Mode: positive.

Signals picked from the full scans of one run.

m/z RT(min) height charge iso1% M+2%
689.534 18.18 1.4e1 - - -
270.873 18.21 2.1e1 - - -
147.953 18.21 2.1e1 - - -
739.537 18.21 1.3e1 - - -
388.915 18.24 1.7e1 - - -
431.743 18.24 1.6e1 - - -
345.900 18.24 1.1e1 - - -
236.941 18.26 2.5e1 - - -
523.673 18.26 1.9e1 - - -
155.976 18.28 1.9e1 - - -
574.634 18.28 1.4e1 - - -
658.574 18.28 1.0e1 - - -
547.643 18.30 2.5e1 - - -
112.965 18.30 1.9e1 - - -
429.744 18.30 1.4e1 - - -
103.963 18.31 2.1e1 - - -
297.857 18.33 1.8e1 - - -
387.833 18.33 1.0e1 - - -
435.746 18.35 2.2e1 - - -
102.962 18.35 1.2e1 - - -
624.613 18.35 1.1e1 - - -
133.980 18.36 2.0e1 - - -
749.507 18.36 8.1e0 - - -
621.610 18.38 1.6e1 - - -
463.712 18.38 1.1e1 - - -
454.786 18.38 1.0e1 - - -
653.600 18.38 1.0e1 - - -
400.751 18.40 2.4e1 - - -
399.747 18.40 1.6e1 - - -
156.972 18.41 2.2e1 - - -
124.959 18.41 1.7e1 - - -
283.850 18.41 1.7e1 - - -
384.843 18.43 2.5e1 - - -
161.972 18.43 2.2e1 - - -
548.668 18.45 2.2e1 - - -
516.685 18.45 1.1e1 - - -
382.845 18.47 2.3e1 - - -
155.972 18.47 1.7e1 - - -
380.843 18.47 1.7e1 - - -
433.746 18.47 1.6e1 - - -
574.623 18.47 8.1e0 - - -
443.769 18.48 2.0e1 - - -
133.976 18.48 1.9e1 - - -
488.756 18.48 1.3e1 - - -
664.584 18.48 1.2e1 - - -
520.679 18.48 1.1e1 - - -
158.007 18.50 2.2e1 - - -
118.950 18.50 1.8e1 - - -
286.860 18.50 1.4e1 - - -
343.807 18.50 1.1e1 - - -
489.752 18.52 1.4e1 - - -
126.970 18.53 2.1e1 - - -
195.916 18.53 1.9e1 - - -
110.979 18.55 2.1e1 - - -
236.942 18.55 1.3e1 - - -
400.752 18.55 1.1e1 - - -
163.956 18.57 2.4e1 - - -
183.965 18.57 1.4e1 - - -
694.571 18.58 9.1e0 - - -
347.901 18.58 6.1e0 - - -
407.758 18.60 2.6e1 - - -
144.991 18.60 1.2e1 - - -
507.729 18.62 6.1e0 - - -
693.563 18.62 6.1e0 - - -
447.777 18.64 2.2e1 - - -
629.636 18.64 8.1e0 - - -
286.852 18.65 1.8e1 - - -
126.967 18.65 1.7e1 - - -
223.990 18.65 1.0e1 - - -
124.956 18.65 9.9e0 - - -
239.900 18.65 9.4e0 - - -
645.602 18.65 8.1e0 - - -
108.964 18.67 2.5e1 - - -
341.822 18.67 1.6e1 - - -
185.989 18.69 2.2e1 - - -
259.848 18.70 2.6e1 - - -
301.858 18.70 2.3e1 - - -
442.779 18.70 1.4e1 - - -
383.853 18.70 1.2e1 - - -
408.794 18.70 1.0e1 - - -
257.845 18.72 2.5e1 - - -
332.851 18.72 1.8e1 - - -
155.971 18.72 1.3e1 - - -
112.957 18.72 1.2e1 - - -
491.762 18.72 1.1e1 - - -
729.537 18.72 6.1e0 - - -
421.905 18.74 1.6e1 - - -
429.736 18.74 1.4e1 - - -
520.706 18.74 1.1e1 - - -
110.982 18.75 1.9e1 - - -
551.664 18.75 1.2e1 - - -
236.941 18.75 1.1e1 - - -
112.960 18.75 9.1e0 - - -
379.838 18.75 8.0e0 - - -
281.059 18.77 2.0e1 - - -
575.635 18.77 8.1e0 - - -
133.977 18.77 7.6e0 - - -
285.843 18.79 2.5e1 - - -
149.954 18.79 1.9e1 - - -
433.746 18.79 1.6e1 - - -
493.792 18.79 1.4e1 - - -
655.599 18.79 7.1e0 - - -
298.859 18.82 2.3e1 - - -
382.848 18.82 1.3e1 - - -
423.905 18.82 1.2e1 - - -
678.605 18.82 6.1e0 - - -
403.746 18.84 2.3e1 - - -
102.966 18.84 1.3e1 - - -
236.946 18.84 1.0e1 - - -
492.787 18.84 8.1e0 - - -
153.130 18.84 5.1e0 - - -
306.892 18.86 2.3e1 - - -
118.948 18.86 1.7e1 - - -
252.867 18.86 1.6e1 - - -
158.003 18.86 1.4e1 - - -
383.844 18.86 1.2e1 - - -
128.039 18.86 7.1e0 - - -
402.745 18.89 2.0e1 - - -
419.895 18.89 1.1e1 - - -
481.720 18.89 1.0e1 - - -
135.948 18.89 9.9e0 - - -
404.745 18.91 1.7e1 - - -
283.852 18.92 1.9e1 - - -
550.660 18.92 1.6e1 - - -
163.099 18.92 1.2e1 - - -
101.937 18.92 6.9e0 - - -
386.851 18.92 6.1e0 - - -
445.764 18.94 1.6e1 - - -
665.587 18.94 9.1e0 - - -
336.820 18.94 5.1e0 - - -
288.847 18.96 1.9e1 - - -
117.982 18.96 1.8e1 - - -
444.762 18.96 1.3e1 - - -
446.753 18.98 1.6e1 - - -
252.862 18.98 1.3e1 - - -
547.652 18.98 1.1e1 - - -
414.754 18.98 1.0e1 - - -
375.900 18.98 8.1e0 - - -
522.687 18.98 8.1e0 - - -
112.958 18.98 8.1e0 - - -
631.622 18.98 6.7e0 - - -
645.597 18.98 6.3e0 - - -
106.994 18.98 6.1e0 - - -
107.953 18.98 5.8e0 - - -
159.956 18.99 2.6e1 - - -
185.990 18.99 2.0e1 - - -
437.746 18.99 1.3e1 - - -
301.874 18.99 1.1e1 - - -
792.523 18.99 5.1e0 - - -
149.047 19.01 1.2e1 - - -
244.885 19.03 1.5e1 - - -
135.945 19.03 1.3e1 - - -
382.845 19.03 1.0e1 - - -
287.845 19.04 2.4e1 - - -
283.859 19.04 1.6e1 - - -
499.705 19.04 1.0e1 - - -
131.957 19.04 8.1e0 - - -
308.890 19.04 8.1e0 - - -
405.748 19.06 2.2e1 - - -
124.957 19.06 1.1e1 - - -
112.957 19.06 7.1e0 - - -
118.944 19.08 1.6e1 - - -
339.826 19.08 1.4e1 - - -
155.975 19.08 1.2e1 - - -
429.753 19.08 1.1e1 - - -
550.646 19.08 8.1e0 - - -
250.865 19.11 2.5e1 - - -
105.963 19.11 1.5e1 - - -
226.879 19.11 1.0e1 - - -
119.977 19.11 9.1e0 - - -
465.701 19.11 9.1e0 - - -
784.525 19.11 6.1e0 - - -
287.853 19.13 2.5e1 - - -
183.964 19.13 1.2e1 - - -
104.952 19.13 8.2e0 - - -
576.656 19.13 7.1e0 - - -
108.961 19.15 1.7e1 - - -
256.851 19.15 1.4e1 - - -
376.843 19.15 7.4e0 - - -
281.053 19.16 2.6e1 - - -
409.753 19.16 1.7e1 - - -
304.856 19.16 1.7e1 - - -
262.896 19.16 1.2e1 - - -
602.632 19.16 6.1e0 - - -
267.896 19.18 1.6e1 - - -
149.959 19.18 1.3e1 - - -
188.977 19.18 1.0e1 - - -
414.773 19.18 8.1e0 - - -
261.856 19.20 1.9e1 - - -
265.866 19.20 1.9e1 - - -
110.981 19.20 1.7e1 - - -
163.102 19.20 1.5e1 - - -
126.970 19.21 1.8e1 - - -
410.783 19.21 1.7e1 - - -
467.725 19.21 1.1e1 - - -
118.948 19.23 2.0e1 - - -
244.891 19.23 1.4e1 - - -
148.944 19.23 8.7e0 - - -
301.854 19.25 1.5e1 - - -
130.968 19.26 2.2e1 - - -
